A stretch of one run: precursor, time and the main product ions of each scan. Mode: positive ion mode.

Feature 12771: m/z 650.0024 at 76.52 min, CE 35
strong (>30%): 632.2912 631.2542 604.4125 589.4728 351.2201 271.0267
medium (5-30%): 620.8593 613.8747 593.8867 580.9135 539.2270 519.3080 501.2147 483.3917 433.8801 429.2347 424.1420 354.3976

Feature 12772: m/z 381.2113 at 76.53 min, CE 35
strong (>30%): 363.2802
medium (5-30%): 345.2079 323.1758 293.0716 251.0782 207.1999
weak (<5%): 372.6783 354.2405 337.1766 335.3453 307.3349 279.1520 255.1429 243.0257 234.9610 223.0342 209.1154 147.1420

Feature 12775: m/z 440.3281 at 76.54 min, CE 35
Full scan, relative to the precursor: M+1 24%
strong (>30%): 422.3698 416.9638 396.3244 380.4400 352.0610 251.9726 243.1552
medium (5-30%): 371.3109 369.2531 330.0680 292.1847 287.1011 286.1360 273.3027 237.1858 219.1048 217.9250 165.2007

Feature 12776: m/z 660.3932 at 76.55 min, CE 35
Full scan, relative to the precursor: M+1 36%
strong (>30%): 607.3007 463.3889
medium (5-30%): 625.2748 445.3953
weak (<5%): 642.4604 624.3787 614.0592 609.2737 571.1874 515.2039 502.1000

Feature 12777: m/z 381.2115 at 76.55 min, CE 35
strong (>30%): 363.1612
medium (5-30%): 364.4481 353.0569 345.2181 338.1072 335.1350 323.1769 322.2866 321.2626 296.9781 251.0066 221.0817 209.0084 147.0838
weak (<5%): 336.8607 283.3326 222.8241 175.2014

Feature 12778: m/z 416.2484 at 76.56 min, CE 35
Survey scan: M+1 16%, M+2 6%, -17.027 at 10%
strong (>30%): 399.2607 382.1328 343.3527 329.2724
medium (5-30%): 389.2306 361.7556 361.0410 359.0765 358.3990 357.1366 323.1931 294.9860 271.1740 259.1477 227.2583 217.0821 184.8821 175.0338

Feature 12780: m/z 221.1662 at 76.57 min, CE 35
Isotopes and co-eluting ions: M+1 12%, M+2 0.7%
strong (>30%): 123.0034
medium (5-30%): 104.9162

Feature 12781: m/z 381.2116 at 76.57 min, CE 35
strong (>30%): 363.3271
medium (5-30%): 362.6624 353.0388 339.1326 337.2232 335.1091 321.2382 307.0418 293.3522 271.0412 259.1360 251.0437 192.8476 146.9072
weak (<5%): 319.2222 296.2164 266.8001 237.2426

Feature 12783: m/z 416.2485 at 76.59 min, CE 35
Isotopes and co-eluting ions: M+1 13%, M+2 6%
strong (>30%): 399.2938 381.8066
medium (5-30%): 370.4258 358.8390 355.7890 352.9631 343.3321 333.1277 319.0603 308.7906 269.0681 222.9742 188.9841 180.0720 176.9884 152.9991 140.9641 120.9704

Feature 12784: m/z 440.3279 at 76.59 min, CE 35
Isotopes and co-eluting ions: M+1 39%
strong (>30%): 425.2696 423.4273 422.2874 296.9080
medium (5-30%): 416.9930 411.2836 398.7460 381.3212 352.1138 347.9998 332.6661 329.8720 299.3279 295.3275 292.7690 267.9766 254.2496 175.9768

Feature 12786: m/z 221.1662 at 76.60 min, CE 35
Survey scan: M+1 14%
strong (>30%): 122.9883
medium (5-30%): 104.9607

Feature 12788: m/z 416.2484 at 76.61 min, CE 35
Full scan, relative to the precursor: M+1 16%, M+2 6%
strong (>30%): 399.1713 382.0434 381.2198
medium (5-30%): 399.8546 389.3473 385.3724 375.9672 371.2649 369.9783 353.0834 311.3425 310.0966 267.2714 247.2404 227.0621 171.1909 170.1693 166.8686

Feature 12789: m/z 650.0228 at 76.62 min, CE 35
strong (>30%): 632.2115 631.3106 604.5901 603.4487
medium (5-30%): 613.0082 592.6052 591.5983 589.5095 564.0626 537.3555 517.0511 480.8921 473.2564 371.2441 358.9743 341.3063 271.1450 213.0022

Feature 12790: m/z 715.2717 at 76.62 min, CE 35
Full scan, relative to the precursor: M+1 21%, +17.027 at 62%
strong (>30%): 697.4145 696.6592 679.2877 657.4424 655.4826 636.0107 623.5166 583.6118 515.3893 443.0723 425.1870 380.2261 261.7794 250.9497
medium (5-30%): 615.5733 528.6641 345.1254 337.4084

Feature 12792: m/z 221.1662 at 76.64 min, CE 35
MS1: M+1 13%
strong (>30%): 122.9541
medium (5-30%): 104.9932

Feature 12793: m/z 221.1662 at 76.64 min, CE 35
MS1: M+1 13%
strong (>30%): 123.9893 123.0094
medium (5-30%): 106.0265 104.9314

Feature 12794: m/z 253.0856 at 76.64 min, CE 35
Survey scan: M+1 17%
strong (>30%): 150.9368
medium (5-30%): 238.1008 235.1324 225.0450 207.1862 197.1894 167.0973 128.9862
weak (<5%): 217.1618 211.2109 194.9820 185.1095 179.1877 164.9186 151.9708 122.9869 104.9746 102.8789

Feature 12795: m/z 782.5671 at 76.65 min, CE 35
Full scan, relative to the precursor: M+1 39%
strong (>30%): 764.5479 719.4289 679.9783 622.3428 620.4995 594.2932 556.4944 505.2521 502.5277 496.5734 445.1351 384.3155
medium (5-30%): 746.8087 667.1871 555.0978 529.4788 425.0982 332.1461

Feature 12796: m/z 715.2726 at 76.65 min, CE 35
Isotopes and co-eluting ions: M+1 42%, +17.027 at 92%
strong (>30%): 696.7587 654.5737 617.3345 611.2753 588.3361 548.5464 463.0809 373.4220 349.0493
medium (5-30%): 697.8412 580.7328 566.9623 431.0134 419.2979 414.7768 409.4765 323.1680 237.1385

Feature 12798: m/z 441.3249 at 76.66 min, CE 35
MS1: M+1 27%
strong (>30%): 221.1813
medium (5-30%): 432.1053 423.2961 410.8244 396.3051 367.2445 353.2819 337.4168 327.2587 313.8560 295.2558 283.2041 168.0678 160.1030
weak (<5%): 331.0269 325.2703 311.2069 149.1438

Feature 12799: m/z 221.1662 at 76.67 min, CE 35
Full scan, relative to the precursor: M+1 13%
strong (>30%): 123.9781 122.9978
medium (5-30%): 106.0316 104.9843

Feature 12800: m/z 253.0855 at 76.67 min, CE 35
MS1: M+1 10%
strong (>30%): 151.0252
medium (5-30%): 238.0549 235.0038 225.1617 217.2406 197.1070 179.0503 164.9712 129.0261
weak (<5%): 211.0578 209.1433 171.1328 168.8698 167.1836 152.0086 141.0346 123.0587 103.0924

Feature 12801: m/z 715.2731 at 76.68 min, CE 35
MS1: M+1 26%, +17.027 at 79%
strong (>30%): 697.2613 696.3069
medium (5-30%): 708.8224 691.1113 685.8733 647.4366 585.4985 581.3155 570.5015 563.3610 545.7098 520.5214 507.2283 451.1072 427.3748 322.1122 267.1689 222.7561

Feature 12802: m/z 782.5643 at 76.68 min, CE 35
strong (>30%): 764.2870 722.7610 620.3411 520.2265 502.1586 439.3989
medium (5-30%): 762.0477 736.1046 710.3157 698.1434 648.8696 641.8680 630.2656 609.3704 602.5836 549.5335 528.2571 447.0204

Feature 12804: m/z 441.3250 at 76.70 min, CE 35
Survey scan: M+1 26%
strong (>30%): 221.0611
medium (5-30%): 423.3256 411.3549 395.2807 367.8601 367.1120 283.0016 240.1914
weak (<5%): 381.3630 353.4120 315.2289 295.1649 267.2374 259.1995 255.1718 251.1405 240.9797 171.0228

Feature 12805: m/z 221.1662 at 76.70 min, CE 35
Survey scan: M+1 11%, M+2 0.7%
strong (>30%): 124.0058 123.0144
medium (5-30%): 106.0452 104.9519

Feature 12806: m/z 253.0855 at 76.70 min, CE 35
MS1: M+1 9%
strong (>30%): 150.9406
medium (5-30%): 238.1595 235.1897 225.1713 196.9956 129.0371
weak (<5%): 238.9756 217.2571 209.0683 207.1244 185.0025 179.1137 169.1600 167.1922 155.1751 152.0310 122.9799 102.9615

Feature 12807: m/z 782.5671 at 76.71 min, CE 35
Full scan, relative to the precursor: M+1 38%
strong (>30%): 502.3875 478.2989
medium (5-30%): 766.2089 764.3843 759.7057 738.7868 737.2607 724.4182 697.3079 694.8164 620.1203 610.6232 570.4078 566.5919 564.5779 508.4985 465.3109 435.2090

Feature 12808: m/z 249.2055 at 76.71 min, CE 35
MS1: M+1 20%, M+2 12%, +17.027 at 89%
strong (>30%): 173.1350 114.8670
medium (5-30%): 231.0000 175.0600 116.9995
weak (<5%): 234.2361 221.1293 213.0737 207.1524 205.0821 203.0309 193.1377 190.8465 189.1678 177.0426 136.9698 134.8944 133.0418

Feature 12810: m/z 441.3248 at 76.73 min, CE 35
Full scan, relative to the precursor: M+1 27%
strong (>30%): 221.1980
medium (5-30%): 423.3371 381.3709 311.1293 309.1979 267.1452
weak (<5%): 411.3813 383.2648 376.6819 347.2535 318.3080 307.3195 283.1658 271.1656 237.0703 211.1926 207.0078 197.0070

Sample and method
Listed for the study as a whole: Petroselinum crispum, blank sample
Instrument: LTQ-FT (Thermo Fisher Scientific)
This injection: organism: Petroselinum crispum; cultivar: Paramount; treatment: greenhouse grown, 15N labeled; tissue: shoot
Title: LC-MS analysis of parsley
Repository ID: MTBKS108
